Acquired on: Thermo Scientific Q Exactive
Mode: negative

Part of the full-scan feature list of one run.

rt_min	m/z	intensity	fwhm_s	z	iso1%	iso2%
2.53	415.143	1.0e5	6	-	-	-
2.53	313.181	9.9e4	4	-	-	-
2.53	363.164	1.5e5	6	-	-	-
2.53	801.982	1.2e5	7	-	-	-
2.54	283.422	1.1e5	2	-	-	-
2.54	329.169	4.5e5	9	2	42	-
2.54	694.273	1.2e5	5	-	-	-
2.54	303.160	1.1e5	6	-	-	-
2.54	151.076	9.9e4	9	-	-	-
2.54	298.115	9.1e4	5	-	-	-
2.55	474.256	4.6e5	7	-	-	-
2.55	475.264	4.4e5	7	1	27	-
2.55	485.248	3.9e5	7	2	59	-
2.55	473.248	2.7e5	7	2	51	-
2.55	679.316	2.0e5	7	1	36	-
2.55	797.970	2.0e5	4	-	-	-
2.55	508.303	1.5e5	5	-	-	-
2.55	487.342	1.4e5	8	-	-	-
2.55	951.533	1.4e5	6	1	50	-
2.55	197.154	1.3e5	11	-	-	-
2.55	971.503	1.2e5	6	1	59	-
2.55	317.211	1.2e5	9	-	-	-
2.55	947.502	8.6e4	4	-	-	-
2.55	594.240	2.1e5	7	-	-	-
2.55	698.288	1.5e5	8	-	-	-
2.55	147.012	1.1e5	7	-	-	-
2.55	142.051	9.9e4	6	-	-	-
2.55	672.148	8.1e4	5	-	-	-
2.56	274.099	9.7e4	6	-	-	-
2.57	295.227	3.6e5	10	-	-	-
2.57	605.405	2.9e5	4	1	31	-
2.57	297.614	2.5e5	6	-	-	-
2.57	475.765	2.3e5	7	-	-	-
2.57	415.321	2.2e5	5	-	-	-
2.57	257.175	2.2e5	5	-	-	-
2.57	329.086	1.4e5	8	2	47	-
2.57	949.519	1.4e5	7	-	-	-
2.57	186.158	1.4e5	7	-	-	-
2.57	263.631	9.0e4	6	-	-	-
2.57	672.292	7.6e4	6	-	-	-
2.57	372.160	3.0e5	10	1	29	-
2.57	474.758	2.6e5	6	-	-	-
2.57	255.366	2.1e5	4	-	-	-
2.57	443.352	1.7e5	5	1	40	-
2.57	169.123	1.6e5	10	-	-	-
2.57	654.251	1.4e5	8	-	-	-
2.57	350.175	1.0e5	9	-	-	-
2.57	598.129	9.7e4	4	-	-	-
2.57	779.396	9.0e4	4	-	-	-
2.57	547.293	8.2e4	7	-	-	-
2.58	240.063	2.1e5	7	-	-	-
2.58	255.197	2.1e5	3	-	-	-
2.58	152.035	1.3e5	10	-	-	-
2.58	897.488	1.2e5	5	-	-	-
2.58	167.107	7.7e4	9	-	-	-
2.58	283.112	3.4e5	5	1	17	-
2.58	448.241	3.1e5	7	-	-	-
2.58	441.337	1.7e5	4	1	40	-
2.58	460.241	1.1e5	7	2	62	-
2.58	732.292	7.8e4	7	-	-	-
2.59	283.415	4.1e5	10	-	-	-
2.59	283.116	1.8e5	5	-	-	-
2.59	723.520	1.7e5	7	-	-	-
2.59	255.106	1.4e5	3	-	-	-
2.59	168.030	7.9e4	6	-	-	-
2.59	283.412	2.2e5	5	-	-	-
2.59	134.061	1.8e5	7	-	-	-
2.59	255.359	1.8e5	5	-	-	-
2.59	267.102	1.6e5	5	-	-	-
2.59	585.327	1.5e5	6	-	-	-
2.59	264.138	1.3e5	8	-	-	-
2.59	626.220	1.2e5	8	-	-	-
2.59	362.172	1.1e5	4	-	-	-
2.59	734.308	1.0e5	7	-	-	-
2.59	351.164	9.3e4	7	-	-	-
2.59	139.023	8.6e4	4	-	-	-
2.59	282.077	7.6e4	4	-	-	-
2.59	524.110	7.6e4	4	-	-	-
2.60	224.027	5.7e5	13	-	-	-
2.60	188.035	4.3e5	10	-	-	-
2.60	264.160	3.8e5	6	1	21	-
2.60	115.040	2.9e5	21	-	-	-
2.60	343.149	2.8e5	9	2	53	-
2.60	449.248	2.7e5	6	2	39	-
2.60	283.420	2.5e5	4	-	-	-
2.60	178.051	2.2e5	7	-	-	-
2.60	448.742	2.1e5	6	-	-	-
2.60	347.115	2.0e5	6	-	-	-
2.60	725.534	1.1e5	6	-	-	-
2.60	288.127	1.0e5	4	-	-	-
2.60	473.327	9.9e4	4	-	-	-
2.60	706.278	9.5e4	5	-	-	-
2.60	256.137	8.6e4	5	-	-	-
2.60	194.082	7.9e4	5	-	-	-
2.60	697.504	7.9e4	5	-	-	-
2.60	568.538	7.7e4	2	-	-	-
2.60	323.187	7.6e4	4	-	-	-
2.60	779.899	7.5e4	3	-	-	-
2.61	695.240	3.5e5	6	1	34	-
2.61	265.144	1.8e5	7	-	-	-
2.61	150.009	1.7e5	7	-	-	-
2.61	282.096	9.3e4	4	-	-	-
2.61	899.501	8.5e4	4	-	-	-
2.61	390.171	7.7e4	4	-	-	-
2.61	461.363	4.2e5	8	1	31	-
2.61	241.181	2.4e5	6	-	-	-
2.61	281.118	1.9e5	6	-	-	-
2.61	147.045	1.4e5	6	-	-	-
2.61	309.243	1.3e5	5	-	-	-
2.61	263.164	1.0e5	6	-	-	-
2.61	331.191	9.6e4	7	-	-	-
2.61	501.321	8.4e4	3	-	-	-
2.62	166.044	5.0e5	7	-	-	-
2.62	521.383	3.3e5	8	1	35	-
2.62	209.154	3.1e5	5	-	-	-
2.62	298.148	1.7e5	8	-	-	-
2.62	699.520	1.4e5	7	1	59	-
2.62	390.239	1.4e5	7	-	-	-
2.62	529.213	1.2e5	5	-	-	-
2.62	167.071	1.2e5	8	-	-	-
2.62	159.102	1.1e5	8	-	-	-
2.62	194.057	9.5e4	13	-	-	-
2.62	347.617	7.9e4	3	-	-	-
2.62	354.174	7.8e4	3	-	-	-
2.63	225.062	4.4e5	7	-	-	-
2.63	153.092	3.8e5	6	-	-	-
2.63	387.097	3.0e5	7	1	40	-
2.63	445.368	1.8e5	7	1	40	-
2.63	255.099	1.6e5	3	-	-	-
2.63	254.148	1.5e5	5	-	-	-
2.63	222.091	1.4e5	9	-	-	-
2.63	284.083	1.4e5	6	-	-	-
2.63	224.032	1.3e5	9	-	-	-
2.63	724.523	1.1e5	6	-	-	-
2.63	655.420	1.1e5	7	-	-	-
2.63	127.003	1.0e5	7	-	-	-
2.63	96.009	8.4e4	13	-	-	-
2.64	443.247	5.5e5	7	1	30	-
2.64	250.144	2.9e5	8	-	-	-
2.64	495.350	9.1e4	4	-	-	-
2.64	239.177	9.0e4	7	-	-	-
2.64	222.023	8.0e4	7	-	-	-
2.64	187.133	7.5e4	4	-	-	-
2.64	203.090	8.3e4	5	-	-	-
2.64	140.919	8.0e4	5	-	-	-
2.64	627.441	7.9e4	3	-	-	-
2.65	365.117	4.3e5	8	-	-	-
2.65	263.129	2.7e5	13	-	-	-
2.65	256.101	1.5e5	5	-	-	-
2.65	151.006	1.5e5	7	-	-	-
2.65	283.191	1.3e5	8	-	-	-
2.65	192.048	1.2e5	6	-	-	-
2.65	627.519	9.1e4	4	-	-	-
2.65	235.133	8.8e4	5	-	-	-
2.65	183.138	8.1e4	12	-	-	-
2.65	265.180	3.2e5	5	-	-	-
2.65	227.165	1.7e5	7	-	-	-
2.65	208.097	1.4e5	5	-	-	-
2.65	335.222	1.2e5	9	-	-	-
2.65	653.168	8.8e4	3	-	-	-
2.66	327.175	4.0e5	5	1	29	-
2.66	311.222	2.8e5	9	-	-	-
2.66	219.175	2.7e5	6	-	-	-
2.66	100.004	2.3e5	16	-	-	-
2.66	429.336	1.8e5	7	-	-	-
2.66	112.985	1.2e5	15	-	-	-
2.66	227.128	1.2e5	6	-	-	-
2.66	667.255	1.2e5	6	-	-	-
2.66	675.519	1.1e5	7	-	-	-
2.66	142.917	1.1e5	4	-	-	-
2.66	185.118	1.1e5	8	-	-	-
2.66	590.194	1.0e5	2	-	-	-
2.66	240.160	1.0e5	10	-	-	-
2.66	224.038	9.3e4	3	-	-	-
2.66	83.014	2.1e5	7	-	-	-
2.66	402.020	2.1e5	7	-	-	-
2.66	333.149	1.6e5	8	-	-	-
2.66	229.144	1.4e5	6	-	-	-
2.66	166.050	1.3e5	13	-	-	-
2.66	367.171	1.0e5	6	-	-	-
2.66	366.120	9.7e4	4	-	-	-
2.66	477.357	9.4e4	4	-	-	-
2.66	247.170	9.1e4	3	-	-	-
2.66	344.156	8.6e4	4	-	-	-
2.66	228.160	8.0e4	2	-	-	-
2.67	403.191	6.9e5	6	1	31	13
2.67	323.144	1.3e5	6	-	-	-
2.67	99.008	1.2e5	10	-	-	-
2.67	516.175	1.2e5	2	-	-	-
2.67	92.021	9.4e4	3	-	-	-
2.67	127.040	8.2e4	6	-	-	-
2.67	343.373	8.0e4	3	-	-	-
2.67	88.004	4.4e5	6	-	-	-
2.67	361.179	4.1e5	5	-	-	-
2.67	141.092	2.7e5	8	-	-	-
2.67	307.007	2.7e5	5	-	-	-
2.67	74.990	2.4e5	5	-	-	-
2.67	473.042	2.1e5	5	-	-	-
2.67	642.575	2.1e5	7	-	-	-
2.67	296.132	1.3e5	12	-	-	-
2.67	143.071	1.0e5	2	-	-	-
2.67	86.024	9.9e4	3	-	-	-
2.67	222.158	9.9e4	2	-	-	-
2.67	120.016	9.0e4	4	-	-	-
2.67	445.084	8.9e4	6	-	-	-
2.67	419.223	8.7e4	4	-	-	-
2.67	375.042	7.9e4	3	-	-	-
2.68	145.087	2.8e5	5	-	-	-
2.68	360.980	2.6e5	3	-	-	-
2.68	298.046	2.4e5	7	-	-	-
2.68	195.024	1.9e5	5	-	-	-
2.68	327.139	1.7e5	5	-	-	-
2.68	241.039	1.2e5	6	-	-	-
2.68	389.175	5.2e5	4	-	-	-
2.68	515.431	5.0e5	4	1	39	-
2.68	345.185	4.5e5	6	1	32	-
2.68	330.157	4.1e5	6	-	-	-
2.68	434.006	3.6e5	5	-	-	-
2.68	268.930	3.4e5	5	-	-	-
2.68	270.928	3.2e5	5	-	-	-
2.68	486.227	2.7e5	2	-	-	-
2.68	223.076	2.3e5	4	-	-	-
2.68	367.211	2.1e5	6	-	-	-
2.68	341.154	1.8e5	5	-	-	-
2.68	213.113	1.7e5	4	-	-	-
2.68	745.282	1.5e5	5	-	-	-
2.68	433.065	1.4e5	4	-	-	-
2.68	448.064	1.3e5	3	-	-	-
2.68	185.081	1.2e5	9	-	-	-
2.68	95.980	1.0e5	14	-	-	-
2.68	172.957	9.7e4	13	-	-	-
2.68	225.007	9.3e4	5	-	-	-
2.69	211.133	6.6e5	5	1	12	-
2.69	221.154	6.5e5	5	-	-	-
2.69	345.149	4.8e5	7	-	-	-
2.69	194.905	2.7e5	2	-	-	-
2.69	362.184	2.0e5	4	-	-	-
2.69	151.040	1.7e5	7	-	-	-
2.69	221.104	1.3e5	14	-	-	-
2.69	374.045	1.2e5	7	-	-	-
2.69	558.382	1.2e5	2	-	-	-
2.69	221.097	1.1e5	3	-	-	-
2.69	342.158	1.1e5	4	-	-	-
2.69	223.112	9.0e4	3	-	-	-
2.69	641.571	4.9e5	4	-	-	-
2.69	119.050	3.3e5	6	-	-	-
2.69	95.025	2.5e5	17	-	-	-
2.69	209.097	2.3e5	5	-	-	-
2.69	243.179	1.9e5	4	-	-	-
2.69	701.477	1.6e5	2	-	-	-
2.69	372.064	1.6e5	4	-	-	-
2.69	149.060	1.5e5	6	-	-	-
2.69	389.076	1.4e5	3	-	-	-
2.69	169.087	1.3e5	14	-	-	-
2.69	487.363	8.5e4	2	-	-	-
2.70	404.300	6.8e5	4	1	32	-
2.70	301.165	5.3e5	4	-	-	-
2.70	447.062	3.8e5	4	-	-	-
2.70	343.133	3.4e5	6	-	-	-
2.70	111.975	3.2e5	6	-	-	-
2.70	299.026	3.1e5	5	-	-	-
2.70	341.118	2.6e5	4	-	-	-
2.70	102.027	2.1e5	3	-	-	-
2.70	568.329	1.9e5	3	-	-	-
2.70	321.171	1.7e5	2	-	-	-
2.70	80.965	1.4e5	6	-	-	-
2.70	460.334	1.4e5	2	-	-	-
2.70	369.051	1.2e5	3	-	-	-
2.70	379.015	1.1e5	3	-	-	-
2.70	403.153	1.0e5	2	-	-	-
2.70	327.959	9.8e4	2	-	-	-
2.70	363.074	8.9e4	2	-	-	-
2.70	79.957	3.9e5	5	-	-	-
2.70	213.149	3.0e5	6	-	-	-
2.70	271.119	2.3e5	14	-	-	-
2.70	136.991	2.2e5	3	-	-	-
2.70	314.974	2.1e5	3	-	-	-
2.70	515.267	1.8e5	3	-	-	-
2.70	225.092	1.6e5	4	-	-	-
2.70	283.987	1.2e5	5	-	-	-
2.71	269.118	5.8e5	5	-	-	-
2.71	371.065	5.6e5	4	-	-	-
2.71	400.305	4.6e5	5	-	-	-
2.71	467.241	3.6e5	4	-	-	-
2.71	161.009	3.5e5	9	-	-	-
2.71	112.980	3.4e5	4	-	-	-
2.71	269.610	2.9e5	3	-	-	-
2.71	457.226	2.9e5	2	-	-	-
2.71	199.133	2.6e5	7	-	-	-
2.71	362.189	2.4e5	2	-	-	-
2.71	418.016	2.2e5	3	-	-	-
2.71	359.047	2.2e5	3	-	-	-
2.71	283.108	2.1e5	2	-	-	-
2.71	611.303	1.5e5	2	-	-	-
2.71	459.332	4.9e5	6	-	-	-
2.71	501.416	4.6e5	4	1	43	-
2.71	533.288	3.7e5	3	-	-	-
2.71	431.337	3.4e5	5	-	-	-
2.71	487.399	2.8e5	3	-	-	-
2.71	479.372	2.7e5	3	-	-	-
2.71	250.019	2.5e5	4	-	-	-
2.71	135.012	1.7e5	7	-	-	-
2.72	262.620	3.7e5	2	-	-	-
2.72	535.303	2.8e5	3	-	-	-
2.72	258.991	2.5e5	3	-	-	-
2.72	98.024	2.3e5	2	-	-	-
2.72	612.315	2.2e5	3	-	-	-
2.72	97.948	2.1e5	3	-	-	-
2.72	187.087	1.9e5	6	-	-	-
2.72	246.007	1.8e5	4	-	-	-
2.72	494.256	1.5e5	4	-	-	-
2.72	510.252	6.3e5	6	1	33	-
2.72	361.187	6.2e5	3	-	-	-
2.72	473.383	6.0e5	6	1	36	-
2.72	514.262	5.5e5	3	-	-	-
2.72	153.981	4.2e5	7	-	-	-
2.72	309.101	3.9e5	4	-	-	-
2.72	233.012	3.2e5	5	-	-	-
2.72	585.287	2.8e5	3	-	-	-
2.72	415.178	1.9e5	2	-	-	-
2.72	375.160	1.9e5	6	-	-	-
2.72	206.012	7.7e4	1	-	-	-
2.73	172.991	5.3e5	4	-	-	-
2.73	255.100	5.2e5	3	-	-	-
2.73	621.399	5.1e5	3	-	-	-
2.73	82.954	3.3e5	4	-	-	-
2.73	180.038	3.3e5	2	-	-	-
2.73	531.298	2.6e5	7	-	-	-
2.73	333.090	2.5e5	2	-	-	-
2.73	477.246	2.3e5	2	-	-	-
2.73	270.007	2.3e5	3	-	-	-
2.73	594.240	2.0e5	3	-	-	-
2.73	398.190	2.0e5	2	-	-	-
2.73	243.992	1.9e5	9	-	-	-
2.73	339.198	1.7e5	2	-	-	-
2.73	259.074	9.6e4	1	-	-	-
2.73	190.014	4.9e5	6	-	-	-
2.73	73.029	4.5e5	19	-	-	-
2.73	267.090	4.0e5	14	-	-	-
2.73	135.971	4.0e5	21	-	-	-
2.73	111.979	4.0e5	6	-	-	-
2.73	260.082	3.2e5	5	-	-	-
2.73	387.211	3.2e5	4	-	-	-
2.73	122.975	3.2e5	5	-	-	-
2.73	716.611	3.0e5	3	-	-	-
2.73	561.309	2.9e5	3	-	-	-
2.73	171.012	2.6e5	7	-	-	-
2.73	611.246	2.4e5	4	-	-	-
2.73	229.007	1.3e5	2	-	-	-
2.73	174.016	8.4e4	8	-	-	-
2.74	401.291	6.8e5	5	-	-	-
2.74	107.050	5.0e5	5	-	-	-
2.74	447.133	4.3e5	6	-	-	-
2.74	336.660	3.8e5	2	-	-	-
2.74	180.033	3.0e5	3	-	-	-
2.74	264.008	2.7e5	2	-	-	-
2.74	429.337	2.6e5	2	-	-	-
2.74	200.038	2.4e5	4	-	-	-
2.74	349.166	2.3e5	4	-	-	-
2.74	297.170	2.3e5	2	-	-	-
2.74	311.140	1.9e5	3	-	-	-
2.74	368.153	1.8e5	2	-	-	-
2.74	268.080	1.3e5	2	-	-	-
2.74	314.142	6.4e5	5	-	-	-
2.74	225.025	5.3e5	2	-	-	-
2.74	297.614	5.2e5	5	-	-	-
2.74	640.403	5.2e5	5	2	65	-
2.74	475.233	4.2e5	3	-	-	-
2.74	337.167	4.2e5	5	-	-	-
2.74	135.045	3.4e5	10	-	-	-
2.74	499.363	3.1e5	4	-	-	-
2.74	463.306	3.1e5	4	-	-	-
2.74	92.034	1.1e5	8	-	-	-
2.75	715.608	6.0e5	5	-	-	-
2.75	270.617	6.0e5	6	-	-	-
2.75	530.277	4.0e5	5	-	-	-
2.75	122.037	3.5e5	2	-	-	-
2.75	100.737	3.4e5	6	-	-	-
2.75	497.276	3.2e5	3	-	-	-
2.75	722.597	3.0e5	4	-	-	-
2.75	462.758	2.9e5	2	-	-	-
2.75	229.043	2.8e5	1	-	-	-
2.75	356.176	2.3e5	3	-	-	-
2.75	321.170	1.5e5	2	-	-	-
2.75	429.195	1.5e5	3	-	-	-
2.75	315.195	1.3e5	3	-	-	-
2.75	511.362	5.5e5	2	-	-	-
2.75	273.033	4.6e5	4	-	-	-
2.75	724.598	4.5e5	4	-	-	-
2.75	610.300	4.5e5	5	-	-	-
2.75	537.342	3.8e5	4	-	-	-
2.75	579.389	3.2e5	4	-	-	-
2.75	513.377	2.5e5	2	-	-	-
2.75	305.023	2.4e5	4	-	-	-
2.75	349.203	1.8e5	7	-	-	-
2.75	123.045	1.4e5	3	-	-	-
2.76	330.272	6.6e5	4	-	-	-
2.76	311.168	6.5e5	5	-	-	-
2.76	497.348	5.8e5	5	-	-	-
2.76	297.153	3.4e5	2	-	-	-
